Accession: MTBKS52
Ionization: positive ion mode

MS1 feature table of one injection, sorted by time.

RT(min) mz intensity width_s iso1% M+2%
12.52 101.006 1.2e1 6 - -
12.53 100.011 1.5e1 4 - -
12.53 101.506 1.1e1 7 - -
12.54 165.987 2.1e1 5 - -
12.55 141.953 3.8e1 6 - -
12.57 522.347 4.2e1 4 - -
12.57 137.963 1.7e1 17 - -
12.57 143.065 1.2e1 4 - -
12.57 169.976 8.1e0 3 - -
12.57 184.985 4.6e1 14 - -
12.57 223.990 2.0e1 6 - -
12.58 100.013 1.1e1 4 - -
12.59 145.947 2.5e1 6 - -
12.60 101.503 1.2e1 5 - -
12.60 512.408 1.2e1 3 - -
12.60 108.962 9.0e0 6 - -
12.61 149.020 3.4e1 9 - -
12.62 140.998 3.1e1 7 - -
12.62 130.966 1.6e1 14 - -
12.62 101.074 1.4e1 4 - -
12.62 117.959 1.2e1 4 - -
12.63 117.953 1.4e1 4 - -
12.63 178.991 1.2e1 6 - -
12.63 125.971 8.1e0 4 - -
12.64 142.988 1.7e1 5 - -
12.64 468.385 1.6e1 6 - -
12.65 301.141 4.8e1 6 - -
12.65 112.960 1.1e1 4 - -
12.65 101.009 8.1e0 5 - -
12.66 243.881 2.6e1 6 - -
12.66 517.366 2.0e1 6 - -
12.66 100.009 1.7e1 2 - -
12.66 157.081 1.6e1 10 - -
12.68 157.997 1.2e1 5 - -
12.68 143.959 4.5e1 11 - -
12.68 112.515 2.7e1 33 - -
12.68 165.984 2.3e1 6 - -
12.69 158.004 1.2e1 10 - -
12.71 473.338 3.4e1 4 - -
12.71 159.962 1.1e1 11 - -
12.71 163.992 8.1e0 4 - -
12.73 158.965 4.2e1 4 - -
12.73 128.950 2.2e1 7 - -
12.75 157.076 1.4e1 4 - -
12.75 407.331 1.2e1 5 - -
12.76 110.017 3.0e1 23 - -
12.76 101.003 9.2e0 4 - -
12.77 112.516 2.5e1 4 - -
12.77 112.963 1.0e1 5 - -
12.79 184.980 4.7e1 9 - -
12.79 125.962 1.1e1 9 - -
12.79 313.906 1.0e1 2 - -
12.80 139.986 6.4e1 22 - -
12.80 140.952 1.9e1 8 - -
12.80 195.984 9.9e0 7 - -
12.81 137.959 1.3e1 5 - -
12.83 182.966 4.6e1 6 - -
12.83 509.279 1.2e1 4 - -
12.84 184.983 5.0e1 5 - -
12.84 531.260 2.6e1 7 - -
12.84 102.026 8.1e0 10 - -
12.85 113.963 4.1e1 18 - -
12.86 429.314 5.3e1 16 - -
12.86 473.338 2.5e1 8 - -
12.87 100.507 5.8e1 100 - -
12.87 111.980 1.5e1 7 - -
12.87 169.974 9.1e0 3 - -
12.88 337.267 4.6e1 9 - -
12.89 101.070 1.9e1 18 - -
12.90 112.514 2.9e1 4 - -
12.90 243.878 2.0e1 3 - -
12.90 137.958 1.2e1 4 - -
12.90 186.971 3.5e1 10 - -
12.91 101.507 1.2e1 18 - -
12.91 512.396 9.3e0 5 - -
12.92 337.273 5.1e1 8 - -
12.92 145.955 2.4e1 8 - -
12.92 140.947 1.7e1 3 - -
12.94 139.985 6.4e1 3 - -
12.94 140.994 3.4e1 15 - -
12.94 241.884 2.6e1 4 - -
12.94 130.961 1.1e1 9 - -
12.95 114.011 1.0e1 14 - -
12.96 313.900 1.0e1 5 - -
12.97 141.956 3.9e1 6 - -
12.97 112.516 2.4e1 3 - -
12.98 100.011 1.6e1 11 - -
12.98 491.272 1.0e1 6 - -
13.00 385.293 4.9e1 7 - -
13.01 159.961 9.1e0 13 - -
13.01 138.976 1.6e1 5 - -
13.01 137.963 1.6e1 9 - -
13.02 140.958 1.2e1 3 - -
13.02 386.295 9.1e0 4 - -
13.04 157.081 2.8e1 4 - -
13.04 112.513 2.6e1 7 - -
13.04 145.950 2.5e1 6 - -
13.04 178.989 1.1e1 5 - -
13.05 158.961 3.9e1 12 - -
13.05 117.960 1.3e1 4 - -
13.06 169.981 8.1e0 4 - -
13.07 100.953 8.1e0 5 - -
13.08 341.266 3.4e1 8 - -
13.08 113.015 2.5e1 4 - -
13.09 157.085 2.1e1 4 - -
13.09 108.960 9.1e0 5 - -
13.10 142.990 1.7e1 6 - -
13.10 125.962 1.4e1 3 - -
13.10 153.960 9.1e0 4 - -
13.11 141.982 3.6e1 5 - -
13.11 143.063 9.1e0 4 - -
13.12 145.953 3.4e1 6 - -
13.12 243.886 2.7e1 5 - -
13.14 576.433 9.1e0 4 - -
13.15 113.961 3.3e1 13 - -
13.15 385.295 2.0e1 6 - -
13.15 284.911 1.2e1 3 - -
13.17 101.504 9.5e0 6 - -
13.17 154.968 2.5e1 5 - -
13.17 124.961 1.1e1 4 - -
13.18 140.991 4.8e1 19 - -
13.18 111.520 4.2e1 7 - -
13.18 125.971 1.9e1 5 - -
13.19 341.259 2.9e1 8 - -
13.20 138.970 1.4e1 5 - -
13.20 130.961 1.1e1 9 - -
13.21 101.067 1.9e1 5 - -
13.21 571.467 8.8e0 5 - -
13.23 243.884 3.2e1 9 - -
13.23 113.966 3.0e1 4 - -
13.23 137.964 2.0e1 8 - -
13.23 101.008 1.4e1 10 - -
13.23 101.071 1.9e1 8 - -
13.24 115.965 3.3e1 41 - -
13.24 157.081 2.3e1 15 - -
13.26 112.515 3.3e1 33 - -
13.26 145.956 2.4e1 6 - -
13.27 141.964 6.0e1 3 - -
13.28 223.984 3.0e1 16 - -
13.28 241.879 2.6e1 4 - -
13.29 142.985 1.6e1 5 - -
13.32 117.957 1.5e1 12 - -
13.32 101.506 1.1e1 22 - -
13.33 184.983 5.7e1 27 - -
13.33 110.016 3.2e1 38 - -
13.33 138.973 1.4e1 5 - -
13.34 114.012 1.0e1 8 - -
13.34 125.960 1.2e1 4 - -
13.35 487.367 1.9e1 6 - -
13.35 101.964 1.2e1 4 - -
13.36 186.974 3.9e1 5 - -
13.36 144.974 1.7e1 4 - -
13.36 128.949 1.2e1 9 - -
13.37 101.065 2.0e1 2 - -
13.38 138.969 1.4e1 5 - -
13.38 417.231 9.1e0 4 - -
13.39 142.990 2.2e1 13 - -
13.39 258.899 9.9e0 5 - -
13.39 184.984 5.7e1 4 - -
13.40 537.164 1.1e1 3 - -
13.40 566.556 9.1e0 3 - -
13.41 101.071 2.1e1 5 - -
13.43 182.963 3.9e1 7 - -
13.43 506.247 2.6e1 4 - -
13.45 154.962 2.0e1 6 - -
13.45 178.991 1.1e1 7 - -
13.45 113.960 2.3e1 6 - -
13.46 539.184 3.8e1 3 - -
13.46 506.257 3.1e1 3 - -
13.46 536.178 1.5e1 8 - -
13.46 270.593 1.0e1 3 - -
13.46 256.902 1.0e1 6 - -
13.47 447.239 6.1e1 7 - -
13.48 165.984 2.6e1 6 - -
13.48 540.180 1.7e1 7 - -
13.49 447.244 6.8e1 8 - -
13.50 184.983 5.6e1 4 - -
13.50 117.961 1.2e1 4 - -
13.50 113.011 3.5e1 12 - -
13.50 144.981 1.5e1 5 - -
13.52 113.015 3.2e1 5 - -
13.52 101.067 1.9e1 8 - -
13.52 466.268 1.7e1 4 - -
13.53 158.962 3.1e1 4 - -
13.54 541.168 2.4e1 7 - -
13.54 537.186 2.4e1 10 - -
13.55 539.181 5.4e1 12 36 -
13.55 290.600 1.5e1 4 - -
13.55 271.093 1.4e1 5 - -
13.56 312.260 5.3e1 7 - -
13.56 241.883 2.8e1 16 - -
13.56 128.949 1.3e1 9 - -
13.56 297.230 9.2e0 2 - -
13.56 147.938 8.5e0 4 - -
13.57 184.986 5.2e1 3 - -
13.57 506.255 3.4e1 4 - -
13.57 141.954 3.3e1 5 - -
13.57 302.975 2.3e1 12 - -
13.57 144.974 1.5e1 5 - -
13.57 117.955 1.3e1 12 - -
13.58 483.264 3.8e1 17 - -
13.58 448.260 2.1e1 5 - -
13.58 443.327 2.1e1 8 - -
13.59 466.254 2.1e1 4 - -
13.59 484.280 1.0e1 8 - -
13.59 101.963 9.1e0 6 - -
13.60 487.352 2.0e1 6 - -
13.61 182.963 4.5e1 6 - -
13.61 256.909 1.4e1 4 - -
13.61 141.979 4.8e1 5 - -
13.61 100.956 1.2e1 4 - -
13.62 101.504 1.0e1 12 - -
13.64 571.463 8.1e0 3 - -
13.66 243.882 3.9e1 6 - -
13.66 154.962 1.7e1 6 - -
13.66 632.587 8.1e0 6 - -
13.67 539.190 4.9e1 6 - -
13.67 312.257 4.4e1 6 - -
13.67 165.981 1.8e1 4 - -
13.67 111.518 5.1e1 89 - -
13.69 101.006 2.0e1 3 - -
13.69 580.563 1.3e1 3 - -
13.70 143.066 1.0e1 4 - -
13.71 101.070 2.2e1 18 - -
13.71 138.977 1.5e1 3 - -
13.71 117.960 1.3e1 8 - -
13.71 102.027 9.8e0 3 - -
13.72 241.879 2.5e1 5 - -
13.72 101.963 1.0e1 7 - -
13.72 186.978 3.7e1 6 19 -
13.72 156.983 1.3e1 3 - -
13.73 447.251 3.5e1 5 - -
13.73 113.014 3.1e1 9 - -
13.73 580.203 8.1e0 5 - -
13.75 140.991 4.7e1 17 - -
13.77 101.009 1.2e1 16 - -
13.77 178.989 1.2e1 5 - -
13.78 101.508 1.1e1 7 - -
13.78 113.011 2.6e1 3 - -
13.78 590.565 9.1e0 5 - -
13.79 182.960 5.3e1 15 - -
13.79 223.989 3.0e1 11 - -
13.79 241.883 2.1e1 9 - -
13.80 399.303 1.6e1 5 - -
13.80 619.418 1.0e1 3 - -
13.80 100.952 9.1e0 6 - -
13.81 165.986 2.2e1 7 - -
13.81 443.350 1.2e1 7 - -
13.83 604.571 9.1e0 3 - -
13.83 473.336 1.4e1 5 - -
13.83 795.536 1.3e1 4 - -
13.83 153.950 1.1e1 4 - -
13.83 476.416 1.0e1 5 - -
13.84 464.403 9.1e0 5 - -
13.86 100.010 2.2e1 14 - -
13.87 141.955 3.2e1 17 - -
13.87 429.312 1.7e1 5 - -
13.87 144.982 1.6e1 6 - -
13.87 796.536 9.1e0 3 - -
13.88 707.483 1.1e1 4 - -
13.89 113.964 1.7e1 4 - -
13.89 452.424 1.3e1 5 - -
13.89 552.558 9.1e0 5 - -
13.89 140.956 1.6e1 5 - -
13.89 452.411 1.3e1 10 - -
13.90 142.989 2.6e1 12 - -
13.90 158.964 2.3e1 7 - -
13.91 115.962 2.4e1 5 - -
13.91 101.066 1.9e1 6 - -
13.91 707.490 1.7e1 4 - -
13.93 125.968 1.1e1 9 - -
13.94 243.883 5.2e1 7 - -
13.94 632.610 1.1e1 4 - -
13.94 101.503 1.1e1 12 - -
13.94 449.366 9.1e0 4 - -
13.94 534.489 9.1e0 4 - -
13.95 575.400 1.2e1 9 - -
13.96 143.958 6.8e1 63 - -
13.96 141.985 3.3e1 12 - -
13.96 137.961 1.9e1 4 - -
13.96 100.007 1.6e1 4 - -
13.96 147.953 8.1e0 4 - -
13.97 100.959 9.1e0 6 - -
13.98 186.977 4.0e1 7 - -
13.98 143.063 1.4e1 4 - -
13.99 117.957 1.3e1 5 - -
13.99 496.460 1.0e1 4 - -
13.99 114.007 9.1e0 5 - -
13.99 145.954 2.7e1 36 - -
13.99 508.476 9.1e0 5 - -
14.01 286.904 1.0e1 3 - -
14.02 184.983 6.6e1 11 - -
14.02 140.991 4.2e1 8 - -
14.02 582.580 1.0e1 5 - -
14.03 592.593 1.5e1 4 - -
14.03 449.350 1.3e1 3 - -
14.03 110.962 8.1e0 3 - -
14.04 241.880 2.6e1 8 - -
14.04 464.418 1.3e1 7 - -
14.05 165.985 2.6e1 11 - -
14.05 167.990 1.0e1 5 - -
14.06 182.963 5.8e1 17 - -
14.07 141.980 4.2e1 6 - -
14.08 114.012 1.2e1 18 - -
14.08 117.965 1.1e1 4 - -
14.09 140.995 3.9e1 4 - -
14.09 245.879 2.0e1 5 - -
14.09 154.968 1.8e1 5 - -
14.09 113.967 1.7e1 2 - -
14.09 594.584 1.2e1 7 - -
14.09 128.946 1.2e1 5 - -
14.10 145.955 2.5e1 3 - -
14.10 186.973 3.6e1 7 - -
14.10 566.564 1.6e1 6 - -
14.10 564.542 1.3e1 9 - -
14.11 707.485 1.2e1 3 - -
14.12 141.951 2.6e1 8 - -
14.12 284.908 2.1e1 19 - -
14.12 576.535 1.3e1 8 - -
14.12 758.545 1.0e1 3 - -
14.13 449.353 1.7e1 3 - -
14.13 295.889 1.1e1 2 - -
14.13 293.877 8.1e0 6 - -
14.14 478.434 1.8e1 10 - -
14.14 355.280 1.5e1 3 - -
14.14 156.989 9.1e0 3 - -
14.15 526.429 1.4e1 7 - -
14.15 137.962 1.3e1 6 - -
14.15 554.550 1.0e1 4 - -
14.16 243.881 5.4e1 12 - -
14.16 140.993 4.9e1 7 - -
14.16 165.983 1.2e1 3 - -
14.16 327.228 1.0e1 4 - -
14.16 575.409 1.4e1 3 - -
14.16 632.600 9.1e0 6 - -
14.17 443.330 2.0e1 3 - -
14.17 636.631 1.0e1 5 - -
14.17 508.486 9.1e0 6 - -
14.18 617.573 8.1e0 5 - -
14.19 145.953 2.3e1 3 - -
14.20 101.006 1.3e1 4 - -
14.21 101.069 2.4e1 28 - -
14.21 165.989 2.0e1 3 - -
14.21 487.354 1.8e1 4 - -
14.21 450.401 1.2e1 6 - -
14.21 138.974 1.2e1 4 - -
14.21 644.604 9.1e0 4 - -
14.21 675.672 8.4e0 7 - -
14.21 223.987 3.3e1 12 - -
14.21 590.545 1.0e1 4 - -
14.22 100.010 1.8e1 23 - -
14.22 480.458 1.6e1 2 - -
14.23 157.081 2.7e1 31 - -
14.23 245.878 2.7e1 5 - -
14.23 113.962 1.7e1 14 - -
14.23 663.432 1.5e1 3 - -
14.23 297.239 8.1e0 5 - -
14.24 144.981 1.8e1 14 - -
14.24 478.432 1.7e1 5 - -
14.24 502.434 9.1e0 5 - -
14.24 102.029 8.1e0 4 - -
14.26 538.523 1.5e1 12 - -
14.26 467.445 1.3e1 5 - -
14.26 101.509 1.2e1 4 - -
14.26 470.468 1.0e1 5 - -
14.26 523.492 8.1e0 3 - -
14.27 165.985 1.9e1 10 - -
14.27 520.485 1.2e1 5 - -
14.27 504.457 1.1e1 8 - -
14.27 488.369 9.8e0 4 - -
14.27 223.988 3.4e1 9 - -
14.28 182.960 5.0e1 9 - -
14.28 223.983 3.9e1 5 - -
14.28 505.250 3.4e1 5 - -
14.28 449.351 1.2e1 5 - -
14.28 113.514 9.1e0 3 - -
14.28 512.512 8.9e0 6 - -
14.29 575.403 2.4e1 4 - -
14.29 624.627 8.1e0 4 - -
14.30 313.899 1.5e1 5 - -
14.31 243.880 5.3e1 8 - -
14.31 244.880 1.4e1 6 - -
14.31 530.463 1.0e1 4 - -
14.31 619.590 9.1e0 7 - -
14.32 502.451 1.3e1 4 - -
14.32 602.570 1.0e1 5 - -
14.32 454.435 2.0e1 6 - -
14.32 144.985 1.5e1 5 - -
14.33 531.377 2.5e1 7 - -
14.33 245.883 1.9e1 5 - -
14.33 604.571 1.7e1 6 - -
14.33 154.967 1.5e1 4 - -
14.34 311.256 2.0e1 8 - -
14.34 101.507 1.6e1 6 - -
14.34 707.466 1.0e1 4 - -
14.35 663.463 1.0e1 5 - -
14.35 448.378 1.0e1 4 - -
14.36 145.955 3.2e1 5 - -
14.36 594.593 1.6e1 3 - -
14.36 534.490 1.5e1 7 - -
